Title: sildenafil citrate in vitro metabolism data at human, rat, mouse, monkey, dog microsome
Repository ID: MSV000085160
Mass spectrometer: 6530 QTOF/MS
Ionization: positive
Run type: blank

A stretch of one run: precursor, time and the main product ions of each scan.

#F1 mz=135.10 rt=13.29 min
m/z 103.48,265; 105.04,999; 121.09,317; 123.74,87; 129.13,107; 132.97,94

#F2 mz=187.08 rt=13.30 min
m/z 100.96,999; 101.06,95; 103.96,123; 105.95,137; 110.96,168; 124.96,98; 128.95,158; 131.03,137; 132.97,103; 142.93,351; 157.88,286; 161.91,402; 163.40,105; 182.90,414

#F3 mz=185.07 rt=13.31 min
m/z 100.96,999; 102.06,44; 102.95,304; 103.48,30; 104.93,75; 119.96,78; 122.96,147; 125.93,145; 129.06,38; 129.97,168; 141.94,109; 144.24,42; 144.93,220

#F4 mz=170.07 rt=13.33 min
m/z 100.94,483; 100.99,103; 101.68,81; 102.95,795; 119.02,84; 125.93,221; 130.96,999; 132.00,312; 140.77,69; 141.93,773; 151.96,86; 157.26,72; 161.92,289; 164.24,75

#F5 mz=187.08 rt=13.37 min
m/z 100.96,999; 101.81,107; 102.95,68; 104.99,96; 112.96,121; 124.03,38; 127.03,53; 128.96,73; 133.92,31; 142.93,66; 144.94,95; 160.93,167; 180.91,42

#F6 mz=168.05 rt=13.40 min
m/z 102.95,999; 105.73,181; 108.96,557; 109.07,110; 113.76,165; 113.97,100; 120.02,422; 124.96,355; 131.39,118; 136.86,99; 140.53,99; 147.77,100; 148.04,95; 167.87,99

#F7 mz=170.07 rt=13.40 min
m/z 100.95,999; 101.08,86; 102.96,184; 104.97,788; 105.01,383; 106.08,157; 127.17,97; 128.32,160; 131.04,93; 134.90,109; 143.41,478; 153.48,420; 164.93,158; 167.34,140

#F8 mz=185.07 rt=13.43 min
m/z 100.96,999; 101.96,141; 102.94,364; 103.94,173; 126.92,80; 128.96,108; 139.96,199; 142.93,226; 144.93,135; 160.92,128; 168.00,99; 172.88,68; 173.89,292; 180.90,240

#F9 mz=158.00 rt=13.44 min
m/z 101.47,94; 102.94,999; 103.42,93; 103.96,435; 106.95,605; 107.56,91; 120.94,250; 122.94,135; 123.26,176; 128.59,94; 130.74,99; 138.84,134; 146.97,94; 154.78,93

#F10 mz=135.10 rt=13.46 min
m/z 101.02,416; 103.95,197; 104.96,286; 106.06,999; 123.04,58; 127.47,58; 129.17,70

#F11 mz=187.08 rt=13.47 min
m/z 100.96,999; 102.95,185; 110.97,180; 113.96,107; 120.96,189; 124.03,76; 127.96,60; 130.95,141; 131.07,214; 132.32,41; 135.90,66; 142.93,54; 145.02,71; 158.90,117

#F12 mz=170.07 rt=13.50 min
m/z 100.97,208; 102.95,999; 105.07,387; 108.89,89; 110.53,81; 111.15,70; 123.94,99; 124.93,133; 126.85,73; 129.02,98; 153.67,70; 158.65,65; 166.28,240

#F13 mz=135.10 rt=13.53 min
m/z 101.04,535; 103.94,232; 104.95,493; 105.89,131; 106.06,999; 108.16,120; 116.39,109; 120.08,441; 125.62,257; 127.78,120; 130.23,143

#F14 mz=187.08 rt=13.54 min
m/z 100.96,999; 102.96,690; 104.92,80; 108.96,62; 108.97,49; 109.97,136; 111.09,82; 118.76,38; 120.44,131; 126.16,38; 139.91,100; 152.93,224; 164.93,94; 170.53,38

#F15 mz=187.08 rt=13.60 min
m/z 100.96,999; 101.02,169; 101.96,400; 103.96,233; 104.95,267; 105.95,170; 112.44,526; 118.04,177; 120.97,330; 128.96,167; 144.93,516; 152.92,201; 160.94,116; 164.93,249

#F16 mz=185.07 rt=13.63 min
m/z 100.96,999; 101.09,55; 101.69,37; 101.96,120; 102.95,212; 103.96,49; 104.90,62; 120.95,156; 122.93,42; 127.02,62; 134.96,78; 142.94,104; 162.91,39; 164.92,41

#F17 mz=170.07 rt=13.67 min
m/z 100.96,172; 101.11,168; 102.95,999; 104.97,532; 107.23,68; 109.49,63; 111.96,772; 112.03,80; 113.66,137; 114.90,237; 116.54,114; 120.94,473; 134.98,61; 138.41,69

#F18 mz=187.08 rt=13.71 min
m/z 100.95,999; 101.07,45; 103.01,37; 104.98,81; 107.05,53; 122.95,181; 124.93,126; 126.94,166; 128.97,47; 142.93,57; 144.93,137; 162.94,94; 171.09,50; 180.91,174

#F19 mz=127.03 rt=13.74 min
m/z 101.89,67; 103.34,65; 122.97,999

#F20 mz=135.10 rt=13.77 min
m/z 103.94,550; 106.07,106; 108.08,999; 109.50,145; 110.32,134; 112.61,97; 118.90,107; 119.34,217; 123.09,98

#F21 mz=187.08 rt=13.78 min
m/z 100.96,999; 102.95,39; 103.96,87; 105.02,113; 114.03,134; 126.51,36; 127.94,159; 128.07,41; 128.93,101; 132.97,130; 145.93,71; 146.94,36; 158.94,74; 176.91,49

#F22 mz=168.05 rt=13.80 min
m/z 101.83,91; 102.95,651; 103.35,198; 103.72,210; 105.63,95; 107.05,462; 108.91,999; 108.97,402; 111.20,128; 122.96,450; 132.38,87; 140.05,94; 151.67,94; 155.79,93

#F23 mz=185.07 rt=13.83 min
m/z 100.52,57; 100.95,999; 101.97,479; 102.95,265; 110.94,87; 117.85,75; 124.21,70; 124.93,80; 126.94,137; 138.96,128; 142.08,106; 155.63,93; 164.92,235; 181.90,249

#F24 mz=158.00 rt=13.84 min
m/z 100.06,62; 102.04,177; 102.94,999; 106.48,56; 112.94,47; 113.83,62; 115.05,402; 115.86,56; 120.89,51; 123.92,58; 134.89,107; 135.56,44; 141.89,82; 142.93,138

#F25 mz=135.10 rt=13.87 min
m/z 100.94,126; 107.87,145; 108.08,999; 115.06,319; 115.97,128; 117.22,113; 117.50,225; 117.63,109; 120.09,117

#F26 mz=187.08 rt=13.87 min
m/z 100.96,999; 101.18,117; 101.36,70; 102.94,667; 103.96,164; 104.45,253; 117.80,119; 120.96,495; 128.96,266; 132.98,565; 133.35,124; 160.92,177; 168.65,79; 170.93,111

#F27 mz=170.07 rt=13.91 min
m/z 100.97,222; 101.26,86; 102.96,999; 103.38,106; 110.96,214; 116.88,82; 120.07,91; 128.06,558; 133.11,206; 133.19,129; 134.06,75; 136.11,313; 136.85,99; 142.94,757

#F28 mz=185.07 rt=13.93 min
m/z 100.96,999; 101.07,57; 102.93,75; 104.96,128; 105.95,95; 106.97,79; 109.05,166; 113.12,159; 118.92,116; 126.94,98; 132.30,54; 144.93,173; 160.24,148; 163.61,60

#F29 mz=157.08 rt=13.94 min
m/z 100.96,528; 101.95,274; 102.67,130; 105.03,234; 107.90,89; 109.96,418; 115.05,999; 123.43,174; 125.37,116; 125.77,88; 126.64,108; 139.45,85; 142.92,96; 144.34,299

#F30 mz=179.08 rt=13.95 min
m/z 100.95,243; 101.02,999; 101.43,44; 102.02,253; 102.09,91; 102.94,46; 103.01,259; 104.01,81; 104.05,69; 105.01,57; 122.97,76; 126.94,141; 135.10,76; 140.93,48

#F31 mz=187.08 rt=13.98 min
m/z 100.96,999; 101.96,328; 102.95,158; 104.89,252; 115.38,42; 116.98,181; 120.95,160; 124.95,64; 130.95,107; 142.22,67; 144.93,328; 146.00,113; 146.09,227; 158.09,142

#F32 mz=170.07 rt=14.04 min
m/z 100.96,999; 101.96,648; 102.95,650; 109.97,78; 111.04,87; 112.04,233; 112.67,94; 113.92,290; 115.02,968; 116.05,406; 126.47,96; 131.91,161; 140.93,580; 142.94,165

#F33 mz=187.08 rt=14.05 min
m/z 100.96,999; 102.09,205; 102.96,354; 104.89,113; 109.97,456; 129.96,260; 132.97,197; 142.92,651; 143.46,150; 144.93,259; 162.91,315; 162.94,308; 181.91,228; 185.04,167

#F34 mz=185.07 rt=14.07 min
m/z 100.07,83; 100.96,999; 101.63,82; 101.95,316; 102.09,121; 102.93,264; 104.58,91; 104.94,125; 120.97,141; 124.95,169; 126.94,98; 167.96,116; 168.93,153; 171.09,293

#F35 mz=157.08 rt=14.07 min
m/z 104.96,365; 106.88,96; 112.97,293; 113.72,71; 115.06,380; 118.92,999; 120.95,96; 122.94,805; 124.68,89; 127.02,226; 130.96,435; 133.49,71; 135.30,80; 154.87,74

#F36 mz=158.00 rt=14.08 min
m/z 100.95,999; 101.02,62; 102.93,168; 106.97,258; 107.01,55; 137.48,49; 138.68,85; 142.69,53; 142.93,116

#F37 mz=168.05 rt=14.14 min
m/z 100.97,934; 102.49,253; 127.81,155; 128.07,535; 131.53,214; 133.04,368; 161.07,736; 161.92,999

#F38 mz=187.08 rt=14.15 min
m/z 100.96,999; 102.96,114; 104.03,210; 104.95,196; 106.96,44; 112.91,215; 122.12,49; 128.97,60; 141.08,181; 142.95,97; 155.89,47; 160.91,158; 178.93,36

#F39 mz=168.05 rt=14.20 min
m/z 102.95,426; 104.90,396; 104.95,999; 105.02,702; 109.66,114; 116.93,505; 122.93,624; 126.93,116; 132.91,159; 137.17,122; 140.96,246; 144.06,231; 164.64,205; 164.91,130

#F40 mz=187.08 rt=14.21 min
m/z 100.96,999; 101.96,181; 102.96,159; 103.02,97; 103.95,182; 105.95,63; 116.93,116; 118.97,107; 120.96,79; 124.96,172; 126.03,260; 128.07,289; 142.94,312; 144.93,237

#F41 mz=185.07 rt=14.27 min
m/z 100.96,999; 101.94,330; 102.09,273; 102.56,129; 102.93,128; 104.93,311; 104.97,380; 106.97,118; 112.96,442; 116.87,122; 124.96,260; 140.93,343; 147.09,276; 160.92,182

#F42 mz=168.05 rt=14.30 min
m/z 100.95,307; 102.96,99; 105.03,294; 109.10,109; 110.54,119; 110.56,120; 119.05,999; 122.21,102; 128.96,586; 131.73,98; 135.27,108; 156.86,117; 162.55,118; 164.30,99

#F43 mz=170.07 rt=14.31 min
m/z 100.95,734; 102.95,102; 109.03,235; 110.61,130; 120.24,103; 120.97,127; 123.01,148; 127.21,86; 128.06,999; 130.91,103; 142.93,456; 149.03,356; 150.73,81; 156.89,707

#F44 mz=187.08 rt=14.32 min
m/z 100.93,137; 100.96,999; 101.96,214; 102.71,61; 102.96,354; 103.06,127; 103.95,173; 107.96,84; 108.99,77; 120.96,147; 130.96,500; 140.03,145; 141.93,78; 142.93,136

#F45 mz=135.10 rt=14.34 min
m/z 100.95,738; 100.98,115; 106.06,333; 108.08,132; 111.53,106; 115.20,470; 120.08,141; 122.06,999; 122.25,126; 130.65,157

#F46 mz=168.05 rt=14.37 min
m/z 100.97,417; 103.06,280; 104.01,999; 105.03,998; 105.24,274; 118.92,262; 123.02,135; 125.96,930; 128.17,104; 134.01,119; 143.96,114; 144.94,388; 154.36,104; 157.64,124

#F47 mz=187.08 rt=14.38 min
m/z 100.96,999; 101.96,210; 102.96,192; 103.96,98; 104.97,511; 106.93,145; 111.08,96; 112.97,117; 120.95,141; 127.94,245; 128.96,168; 130.96,167; 160.91,195; 180.90,174

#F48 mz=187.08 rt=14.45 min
m/z 100.71,156; 100.96,999; 101.95,91; 102.96,121; 105.08,53; 105.95,70; 110.97,122; 120.97,75; 126.94,85; 128.97,216; 142.94,212; 144.93,91; 154.92,55; 161.92,87

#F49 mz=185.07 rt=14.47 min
m/z 100.96,999; 101.19,70; 101.96,57; 102.95,528; 103.96,162; 104.96,251; 105.01,66; 120.96,96; 121.94,142; 130.96,183; 131.96,127; 143.07,153; 170.93,144; 184.90,163

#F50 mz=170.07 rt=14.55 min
m/z 102.96,289; 103.96,677; 104.95,305; 105.00,363; 108.08,182; 109.96,265; 112.96,801; 119.06,999; 120.95,302; 121.66,106; 123.98,704; 130.05,123; 142.93,283; 149.83,107

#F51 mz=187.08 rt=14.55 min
m/z 100.96,999; 101.02,115; 101.65,86; 101.96,223; 102.96,466; 103.01,73; 103.21,40; 103.89,85; 112.93,320; 120.01,89; 132.09,129; 132.94,60; 141.07,44; 144.64,60

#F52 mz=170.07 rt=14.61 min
m/z 100.95,959; 101.95,999; 102.94,220; 106.08,760; 119.80,160; 121.08,160; 137.76,152; 137.90,701; 139.69,253; 140.35,160; 143.09,177

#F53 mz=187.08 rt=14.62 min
m/z 100.96,999; 101.95,260; 102.96,53; 104.95,79; 107.09,57; 120.97,88; 122.94,66; 128.97,114; 142.92,154; 145.95,35; 154.90,94; 164.93,94; 184.91,78

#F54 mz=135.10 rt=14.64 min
m/z 100.95,999; 103.05,290; 120.08,93; 123.58,89; 123.81,133; 131.98,107; 133.08,101; 135.46,168

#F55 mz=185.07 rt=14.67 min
m/z 100.96,999; 101.96,58; 102.94,118; 102.96,95; 108.05,155; 110.01,112; 111.97,93; 112.08,154; 118.94,199; 120.95,56; 122.96,76; 128.75,58; 131.16,55; 151.40,91

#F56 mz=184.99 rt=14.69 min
m/z 100.96,999; 101.26,67; 101.91,63; 102.81,51; 102.95,350; 103.89,70; 107.81,66; 110.94,258; 113.96,147; 122.93,210; 128.06,268; 132.96,197; 165.19,62; 176.64,54

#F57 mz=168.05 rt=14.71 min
m/z 100.95,449; 100.99,123; 101.95,318; 102.96,320; 103.23,620; 103.97,999; 107.97,184; 108.32,309; 108.96,175; 110.96,974; 130.63,164; 139.93,458; 145.18,167; 158.77,150

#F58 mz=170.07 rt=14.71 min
m/z 102.95,999; 110.75,58; 113.70,97; 117.20,63; 117.69,55; 127.59,63; 128.96,173; 130.07,498; 135.52,57; 140.93,407; 148.77,56; 158.81,65

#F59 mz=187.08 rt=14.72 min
m/z 100.96,999; 101.96,65; 102.95,89; 104.93,114; 104.95,91; 117.76,43; 119.11,56; 122.96,92; 123.98,139; 129.96,151; 132.90,69; 144.06,80; 162.03,86; 172.11,67

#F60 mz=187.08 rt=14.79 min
m/z 100.96,999; 101.96,170; 102.95,163; 103.96,32; 105.96,36; 116.99,148; 121.88,42; 129.07,86; 132.90,36; 142.95,130; 143.93,108; 144.93,83; 162.93,49; 166.93,102
